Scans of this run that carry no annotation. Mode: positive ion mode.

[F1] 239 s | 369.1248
over 50%	295.1510	162.0384	237.1098	237.1675
15 to 50%	309.2255	219.0590	181.0836	337.1039	107.0678	160.0425	140.1425	251.1248	295.2109	309.1653

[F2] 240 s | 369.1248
over 50%	295.1439	309.2289	237.1295	351.3734
15 to 50%	251.2129	162.0058	181.1341	337.1670	179.0831	211.0629	165.1521	223.1274	239.2173	137.1033

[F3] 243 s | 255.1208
over 50%	237.1331	181.1134	123.0078
15 to 50%	195.1151	140.1149	137.0046
up to 15%	209.1786	197.1975	219.2356	167.1049	121.0322	223.1768	199.2398	109.1025

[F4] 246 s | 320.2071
over 50%	303.1567	302.1687
15 to 50%	285.2448	245.0714	146.1661	185.1086	123.0936	257.1872	113.0345
up to 15%	227.1127	235.1762	125.0018	97.0478	275.2670

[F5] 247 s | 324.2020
over 50%	306.2923	307.3220
15 to 50%	267.2982	289.2338	279.3263	237.2583	250.2179	193.1311	277.2676	178.1753	264.1603	265.1724
up to 15%	251.1838	288.1463

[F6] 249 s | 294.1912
over 50%	123.0805	210.1322
15 to 50%	140.1435	157.9017	163.8150	267.8217	271.9774

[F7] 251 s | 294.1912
over 50%	231.0097	276.2296
15 to 50%	181.1143	100.9791	122.9878	249.1893	220.1656	121.0633
up to 15%	131.0861	99.0869	236.1693	277.2533	115.1008	213.1883

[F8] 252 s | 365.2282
over 50%	320.2352
15 to 50%	347.2944	307.2603
up to 15%	319.3901	277.2748	348.3128	195.1323	308.2719	302.2478	166.1293	322.2675	292.9932	291.1729	235.0771

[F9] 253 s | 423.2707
over 50%	347.2653	405.2437	365.1831
15 to 50%	406.3663	342.2291	391.2411	360.2512	387.2538	329.2258	378.1684	379.2957
up to 15%	388.2546	349.3753	337.1796

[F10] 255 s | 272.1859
over 50%	255.2618	256.2431
15 to 50%	138.1269	213.1774	201.0388	245.2530	239.2274	140.1415
up to 15%	185.1738	227.1738	209.2235	183.0187	113.1544	211.2326

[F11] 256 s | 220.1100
over 50%	138.1091
15 to 50%	161.9989	202.0722	98.0790
up to 15%	177.0527	139.0911	203.0761	159.0965	156.9474	174.1846	120.9961	178.0327	113.0444	145.9601

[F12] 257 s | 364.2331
over 50%	346.3303	113.0540	347.2501	301.0797
15 to 50%	123.0594	101.0098	251.2265	292.2425	147.0347	319.2621	124.9871	171.0164	97.0753	169.1532

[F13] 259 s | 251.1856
over 50%	233.1134	117.0057	175.0955
15 to 50%	59.0401	193.0786
up to 15%	135.0133	209.1013	101.1126

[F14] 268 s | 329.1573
over 50%	255.1588	197.1158
15 to 50%	253.0098	183.0784	137.0178	181.0893	269.2389	195.1713	123.0841
up to 15%	251.0878	165.0679	311.2545	239.2274	139.1026

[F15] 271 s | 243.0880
over 50%	183.0618	226.1476	225.0936
up to 15%	138.1153	197.0433	207.1407	140.1571	123.0090	116.0336	211.1119	215.0823	155.0328	170.1633	127.0544

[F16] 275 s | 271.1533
over 50%	253.1214	139.0728	239.1233
15 to 50%	197.0514	235.1098	181.0799
up to 15%	169.0263	183.0573	211.2254	140.1630	171.0019	170.1169	131.0333	179.0210

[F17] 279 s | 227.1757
over 50%	209.1091
15 to 50%	169.0408	58.0892	191.1852	167.0849
up to 15%	181.1423	210.2479	185.2355	195.1873	199.1385	153.0675	139.0428	135.1611	140.1345

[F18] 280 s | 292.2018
over 50%	247.1821	274.2435
15 to 50%	275.2664	228.9920	209.1801
up to 15%	257.2565	209.8711	232.2896	234.9475	111.0451	236.2542	113.0063	131.0726	222.2186

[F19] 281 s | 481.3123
over 50%	405.2665	463.3659	387.3214	369.2514
15 to 50%	157.0204	423.3281
up to 15%	353.3257	464.4414	422.3288	238.2484	335.2366	418.3872	254.2340	123.0286

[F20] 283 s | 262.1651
over 50%	238.9994	157.8381	138.9404	243.8125	141.8671	159.9368

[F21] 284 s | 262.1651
over 50%	245.0819	227.1105
15 to 50%	127.0268	244.1487	185.0940	113.1503	188.1387
up to 15%	220.1158	203.1003	167.1107	219.1982	217.1059	247.2981	99.0643

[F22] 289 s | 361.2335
over 50%	287.2969	316.1850	343.2337	298.2172	271.2364	329.1878	260.1985	269.2369	255.2355
15 to 50%	344.2431	197.1110	326.2000	346.8436	259.1633

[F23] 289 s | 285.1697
over 50%	239.1641	285.1679	267.1590
15 to 50%	183.0651	151.1481	165.0910	249.1477	211.0967	151.0755	137.0598	221.1536
up to 15%	160.9765	223.1695	211.1689

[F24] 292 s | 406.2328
over 50%	304.3034	343.1982
15 to 50%	325.2159	388.2995	309.3355
up to 15%	225.1454	167.0124	361.2621	389.3768	157.1596	215.1422	111.1007	113.0400	123.0900

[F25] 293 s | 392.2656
over 50%	292.2284
15 to 50%	374.3780	329.2562
up to 15%	280.2368	149.0520	113.0554	99.0923	97.0992	311.3175	149.9972	167.0188	295.2756	157.1540	123.1070

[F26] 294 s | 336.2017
over 50%	252.1341	318.2028

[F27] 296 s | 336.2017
over 50%	318.2125
15 to 50%	273.1540	262.3042
up to 15%	97.0516	252.1315	319.2350	290.1936	114.8491	245.1975	101.1280	135.0408	304.2596	232.1240	291.2174

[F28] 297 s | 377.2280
over 50%	359.3140	360.1639
15 to 50%	314.1886	280.2731	109.0776	292.2594	319.2715	317.2440	342.2311	256.0899	333.3976	332.3167	173.1456	277.1490

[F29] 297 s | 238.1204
over 50%	156.1382
15 to 50%	238.1203	180.0784
up to 15%	98.0961

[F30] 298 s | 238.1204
over 50%	156.0646
15 to 50%	180.0221
up to 15%	220.0880

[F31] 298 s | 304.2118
over 50%	92.8644	215.2384	266.3001	150.9536	96.9384

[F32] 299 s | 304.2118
over 50%	259.2516	287.2074
15 to 50%	286.2828
up to 15%	269.2231	241.2211	231.0069	113.0708	111.0310	185.1511	135.1393	210.9250	269.8459	155.1774	123.0362

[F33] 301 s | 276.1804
over 50%	259.1014
15 to 50%	258.1496
up to 15%	127.0286	231.2044	244.1765	241.0911	92.9638	131.0425	155.1044	111.1483	153.0944

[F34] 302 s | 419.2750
over 50%	374.2820
up to 15%	401.2539	363.1809	345.2039	317.2440	313.1504	411.0409	271.2654	213.1391	275.1184	387.3383	402.3431	359.2415	253.1459

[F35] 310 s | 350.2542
over 50%	292.3134	332.3120	287.2340
15 to 50%	99.1258	276.3342	123.1549	293.0058
up to 15%	305.2611	291.3065	157.0568	265.1705	141.0355	306.2762	314.2923

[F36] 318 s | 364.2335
over 50%	346.3026
15 to 50%	319.2133	320.2998	292.2554	347.3088	301.2720	112.9855
up to 15%	308.3452	285.1887	234.1263	169.1175	290.3351	306.2453	334.2902

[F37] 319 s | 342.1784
over 50%	297.1133	324.1933
15 to 50%	123.1118	325.1996	139.0582	252.2949
up to 15%	279.1544	267.1776	286.3263	141.0446	268.2082	193.0967	210.2508	307.3448

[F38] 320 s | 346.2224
over 50%	329.2272	301.0663	328.2490	283.2901
15 to 50%	272.2796	183.1157	158.0823	311.3007	247.2922	286.2927	314.3041	302.0912	165.1480
up to 15%	211.2183

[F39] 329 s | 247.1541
over 50%	229.1808
15 to 50%	205.1851	113.0025	189.1732	219.1320	201.1737	203.2348	149.0722	151.0498
up to 15%	187.0442	230.1960	125.0156	131.0467	175.2022

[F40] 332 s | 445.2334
over 50%	429.0941	385.3265
15 to 50%	371.2833	313.2633	255.1723	329.2162	427.3901	239.1429
up to 15%	181.0670	297.2052	341.1873	387.2690	413.3876	197.1062

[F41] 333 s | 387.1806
over 50%	105.0221
15 to 50%	281.0469
up to 15%	263.0570	126.8919	265.0650	369.2242	313.1382	118.9732	271.2459	232.9789	96.9073	145.0361	255.1317	245.0516

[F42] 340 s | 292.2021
over 50%	209.0887	274.2593	292.2023	247.2121
15 to 50%	218.1535	275.2685
up to 15%	232.1458	113.0281	260.1328	256.1610	149.0708	208.1017	206.2409	257.1004

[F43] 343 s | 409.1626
over 50%	392.2868
15 to 50%	292.2204
up to 15%	364.2587	293.2214	391.3240	333.2952	349.1874	363.3635

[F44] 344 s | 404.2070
over 50%	387.1984
15 to 50%	386.2669	359.2262	341.1033
up to 15%	323.1790	344.2587	369.2564	209.2023	267.3143	372.2318	395.8747	169.1430	215.0700	313.3092

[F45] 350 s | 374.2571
over 50%	146.0561	311.1757	329.2083	357.2313	356.2552
15 to 50%	291.2371	86.1160	112.9672	290.2020	300.3097	181.1209	292.2613	123.1428
up to 15%	328.3009

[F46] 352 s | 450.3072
over 50%	392.2931
15 to 50%	387.3096	432.4361	433.2647	405.2920	390.1156
up to 15%	345.2711	363.2734	123.0316	415.3118	97.0956	292.2425	374.3433	418.3625

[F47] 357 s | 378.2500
over 50%	360.2281
15 to 50%	292.2020
up to 15%	332.2331	277.1548	304.2020

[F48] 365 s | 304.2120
over 50%	211.0900	287.1891	286.1863
15 to 50%	269.1973	237.2169	169.2020	251.2226	127.0724
up to 15%	259.2101	123.1508	113.0788	139.0876	185.1991	183.1486

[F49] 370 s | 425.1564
over 50%	408.3488
15 to 50%	390.2817	407.1917	380.2823	379.3158	365.3246
up to 15%	289.1618	274.2627	351.2429	291.2426	293.2220	367.3706	389.4502	251.2621

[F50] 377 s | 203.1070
over 50%	185.1827	175.1266	157.0789
15 to 50%	147.1566	161.1003	159.1130	143.0380	140.0361	155.1357	154.1116	105.0345
up to 15%	119.0279	125.0467	176.2161

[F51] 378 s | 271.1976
over 50%	253.2384
15 to 50%	254.2047	225.0903	171.1585
up to 15%	197.0681	235.2485	113.1045	211.1452	183.2261	137.1043	239.2537	257.1884	229.1790	243.2734

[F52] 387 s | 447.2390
over 50%	289.0794	402.2663	389.3114
15 to 50%	431.1410	429.2967	141.0643	430.3228	388.2494	348.3177	333.3162	376.3650	391.2372	311.1264
up to 15%	384.2940

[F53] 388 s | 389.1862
over 50%	105.0698	106.0731
15 to 50%	333.1921
up to 15%	107.0763	315.1802

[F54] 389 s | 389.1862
over 50%	104.9765	333.2165	105.9811
15 to 50%	283.0911	371.3229	282.1467	265.0644
up to 15%	235.1795	372.2661	107.0584	126.9831	264.1819	267.1865	266.0919

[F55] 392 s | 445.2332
over 50%	429.1853
15 to 50%	428.2994
up to 15%	427.4713	325.2275	371.4019	136.9502	369.3485	181.2064	295.2647	377.4207	311.2325	329.2618	400.3078	341.1456

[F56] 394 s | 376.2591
over 50%	293.1845	358.3024
15 to 50%	302.1947	209.0664
up to 15%	191.0734	313.1355	359.2486	357.3044	341.3379	320.2246	173.0449	275.2679

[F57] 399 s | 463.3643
over 50%	376.2796
up to 15%	454.8963	446.2358	445.4157	305.1905	400.2011	405.3767

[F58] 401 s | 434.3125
over 50%	389.2634
15 to 50%	388.2755
up to 15%	376.3324	371.3354	416.3151

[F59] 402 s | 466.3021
over 50%	448.3914
15 to 50%	449.2652	408.1900	419.4070	421.4173	403.2942	409.2371
up to 15%	378.3473	390.3761	425.2294	457.9342	388.2993	406.2811	379.3601

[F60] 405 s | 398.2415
over 50%	380.2541	381.2717
15 to 50%	389.7012
up to 15%	340.4147	351.4292	366.3006	362.3064	326.3167	310.2816	265.1635	353.2547	335.4017	356.2216	321.2669

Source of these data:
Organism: Homo sapiens
Instrument: LTQ Orbitrap Velos
Run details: method: lipidomics LC-MS/MS, positive mode, HSS T3, LTQ Orbitrap Velos; time: 36 h; treatment: icMERS-CoV infection; material: primary lung fibroblasts
Title: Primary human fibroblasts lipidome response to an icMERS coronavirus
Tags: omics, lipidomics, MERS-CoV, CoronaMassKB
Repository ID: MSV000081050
